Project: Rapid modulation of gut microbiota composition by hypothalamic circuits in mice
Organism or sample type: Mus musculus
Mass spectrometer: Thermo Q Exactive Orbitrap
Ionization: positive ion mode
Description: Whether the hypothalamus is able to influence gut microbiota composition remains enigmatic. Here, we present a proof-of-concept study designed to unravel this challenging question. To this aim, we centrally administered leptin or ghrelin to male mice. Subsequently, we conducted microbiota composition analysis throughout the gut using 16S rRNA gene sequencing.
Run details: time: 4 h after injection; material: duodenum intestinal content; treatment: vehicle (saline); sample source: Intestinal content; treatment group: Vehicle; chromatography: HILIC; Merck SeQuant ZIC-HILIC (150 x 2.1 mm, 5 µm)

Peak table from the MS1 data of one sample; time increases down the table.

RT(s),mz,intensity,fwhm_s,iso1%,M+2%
1510,140.0705,4.1e4,331,-,-
1513,76.0393,4.7e5,13,-,-
1532,130.1590,9.3e5,54,-,-
1532,74.0601,4.9e5,29,-,-
1532,60.0810,2.6e5,263,-,-
1532,76.0757,1.9e5,93,-,-
1532,96.0574,4.6e4,86,-,-
1535,114.0625,1.4e5,131,-,-
1538,76.0393,6.1e5,32,-,-
1538,118.0660,4.2e4,70,-,-
1538,105.0739,3.9e4,106,-,-
1542,79.9897,5.0e5,42,-,-
1542,84.0574,4.5e5,205,-,-
1542,250.9722,4.2e4,109,-,-
1545,94.0525,4.2e5,42,-,-
1548,137.0458,1.4e6,61,-,-
1548,141.1134,3.8e5,205,-,-
1548,201.9908,8.3e4,256,-,-
1548,210.1124,7.4e4,70,-,-
1548,217.1546,4.5e4,42,-,-
1551,182.9851,1.3e6,748,-,-
1551,60.0446,2.1e5,13,-,-
1551,277.9216,9.0e4,160,-,-
1551,293.8955,5.4e4,179,-,-
1555,144.9821,1.6e6,35,-,-
1555,267.9624,5.7e4,138,-,-
1558,102.0913,4.2e5,189,-,-
1558,83.0398,1.5e5,42,-,-
1558,82.0526,7.4e4,186,-,-
1558,81.0249,5.0e4,58,-,-
1561,192.9443,3.6e5,211,-,-
1564,90.0549,1.6e6,13,-,-
1564,137.0457,9.2e5,16,-,-
1564,74.0601,4.2e5,22,-,-
1564,81.0647,4.3e4,29,-,-
1571,226.9359,6.0e4,154,-,-
1577,94.0525,4.7e5,58,-,-
1577,83.0807,1.8e5,96,-,-
1577,250.9027,6.9e4,176,-,-
1577,95.0634,4.9e4,131,-,-
